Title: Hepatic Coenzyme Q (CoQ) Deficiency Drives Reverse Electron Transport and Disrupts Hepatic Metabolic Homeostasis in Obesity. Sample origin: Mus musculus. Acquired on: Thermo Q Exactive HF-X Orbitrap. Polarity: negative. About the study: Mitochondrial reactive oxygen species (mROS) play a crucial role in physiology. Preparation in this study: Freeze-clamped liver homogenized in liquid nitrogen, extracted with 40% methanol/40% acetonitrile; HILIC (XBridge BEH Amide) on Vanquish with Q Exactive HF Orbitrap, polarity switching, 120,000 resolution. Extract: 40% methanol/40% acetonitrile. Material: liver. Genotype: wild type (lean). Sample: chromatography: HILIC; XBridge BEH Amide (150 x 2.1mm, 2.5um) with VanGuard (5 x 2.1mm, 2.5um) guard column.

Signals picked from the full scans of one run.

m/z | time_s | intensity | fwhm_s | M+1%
296.972 | 474 | 1.7e4 | 11 | -
139.001 | 475 | 1.3e5 | 9 | -
221.004 | 475 | 1.0e5 | 9 | -
359.120 | 475 | 8.3e4 | 7 | -
215.033 | 475 | 5.7e4 | 8 | -
214.988 | 475 | 2.7e4 | 9 | -
260.997 | 475 | 2.6e4 | 8 | -
296.991 | 475 | 2.4e4 | 7 | -
217.030 | 475 | 2.2e4 | 7 | -
343.063 | 475 | 2.1e4 | 8 | -
283.041 | 475 | 1.9e4 | 7 | -
125.025 | 475 | 1.8e4 | 11 | -
326.969 | 475 | 1.7e4 | 7 | -
244.966 | 475 | 1.6e4 | 8 | -
261.059 | 477 | 7.5e4 | 7 | -
320.092 | 477 | 4.5e4 | 11 | -
116.996 | 477 | 3.6e4 | 4 | 28
201.038 | 477 | 2.1e4 | 8 | -
114.020 | 477 | 2.0e4 | 18 | -
311.110 | 477 | 1.6e4 | 8 | -
221.013 | 477 | 1.6e4 | 7 | -
261.979 | 477 | 1.5e4 | 8 | -
242.052 | 477 | 1.4e4 | 7 | -
174.089 | 478 | 1.5e5 | 11 | 7
131.083 | 478 | 1.2e5 | 11 | 6
146.046 | 478 | 8.2e4 | 9 | -
196.070 | 478 | 1.4e4 | 10 | -
188.940 | 479 | 9.6e4 | 24 | -
113.036 | 479 | 3.5e4 | 15 | -
153.028 | 479 | 2.4e4 | 16 | -
256.092 | 479 | 1.7e4 | 10 | -
270.943 | 481 | 1.3e5 | 23 | -
162.960 | 481 | 1.0e5 | 25 | -
286.974 | 481 | 8.3e4 | 25 | -
228.932 | 481 | 7.8e4 | 24 | -
310.935 | 481 | 7.0e4 | 23 | -
280.957 | 481 | 5.6e4 | 24 | -
352.946 | 481 | 5.2e4 | 21 | -
346.929 | 481 | 4.6e4 | 25 | -
294.904 | 481 | 4.4e4 | 21 | -
304.918 | 481 | 3.6e4 | 23 | -
376.907 | 481 | 3.6e4 | 23 | -
392.938 | 481 | 3.2e4 | 20 | -
428.932 | 481 | 3.1e4 | 21 | -
267.072 | 481 | 2.5e4 | 10 | -
140.987 | 481 | 2.4e4 | 13 | -
213.050 | 481 | 2.3e4 | 15 | -
452.893 | 481 | 2.2e4 | 20 | -
254.961 | 481 | 2.1e4 | 27 | -
286.917 | 481 | 1.9e4 | 17 | -
458.910 | 481 | 1.6e4 | 18 | -
235.031 | 481 | 1.6e4 | 14 | -
416.899 | 481 | 1.5e4 | 20 | -
206.950 | 481 | 1.4e4 | 20 | -
347.075 | 482 | 1.4e4 | 7 | -
103.004 | 484 | 7.9e4 | 49 | -
169.012 | 484 | 1.8e4 | 14 | -
144.976 | 485 | 3.2e4 | 16 | -
198.954 | 485 | 3.0e4 | 24 | -
134.973 | 485 | 1.7e4 | 57 | -
434.949 | 485 | 1.5e4 | 23 | -
174.041 | 486 | 7.4e4 | 12 | -
240.964 | 486 | 5.8e4 | 70 | -
142.996 | 486 | 5.1e4 | 18 | -
264.926 | 486 | 2.9e4 | 24 | -
370.890 | 486 | 2.7e4 | 21 | -
204.914 | 486 | 1.9e4 | 24 | -
288.145 | 486 | 1.4e4 | 7 | -
784.152 | 488 | 3.6e4 | 7 | -
334.896 | 488 | 2.1e4 | 24 | -
468.924 | 488 | 1.7e4 | 16 | -
410.988 | 488 | 1.4e4 | 24 | -
138.020 | 490 | 4.1e4 | 16 | -
182.010 | 490 | 3.2e4 | 11 | -
116.036 | 490 | 3.1e4 | 10 | -
391.572 | 490 | 2.6e4 | 7 | -
245.078 | 490 | 1.4e4 | 10 | -
324.094 | 491 | 1.6e5 | 10 | 12
231.099 | 491 | 3.1e4 | 10 | -
444.963 | 491 | 1.9e4 | 18 | -
156.030 | 492 | 7.5e4 | 9 | -
276.875 | 492 | 4.0e4 | 31 | -
274.879 | 492 | 3.2e4 | 20 | -
352.856 | 492 | 2.5e4 | 19 | -
134.047 | 492 | 1.9e4 | 12 | -
273.883 | 492 | 1.5e4 | 15 | -
196.902 | 494 | 4.7e4 | 33 | -
417.571 | 495 | 4.0e4 | 7 | -
353.028 | 496 | 1.2e5 | 6 | -
290.023 | 496 | 9.8e4 | 8 | -
147.043 | 496 | 9.1e4 | 6 | -
326.017 | 496 | 8.7e4 | 7 | -
331.046 | 496 | 8.2e4 | 6 | -
243.944 | 496 | 7.2e4 | 6 | -
221.983 | 496 | 6.1e4 | 6 | -
284.007 | 496 | 5.6e4 | 7 | -
320.011 | 496 | 5.1e4 | 6 | -
273.992 | 496 | 4.9e4 | 8 | -
245.971 | 496 | 4.5e4 | 6 | -
245.942 | 496 | 4.3e4 | 4 | -
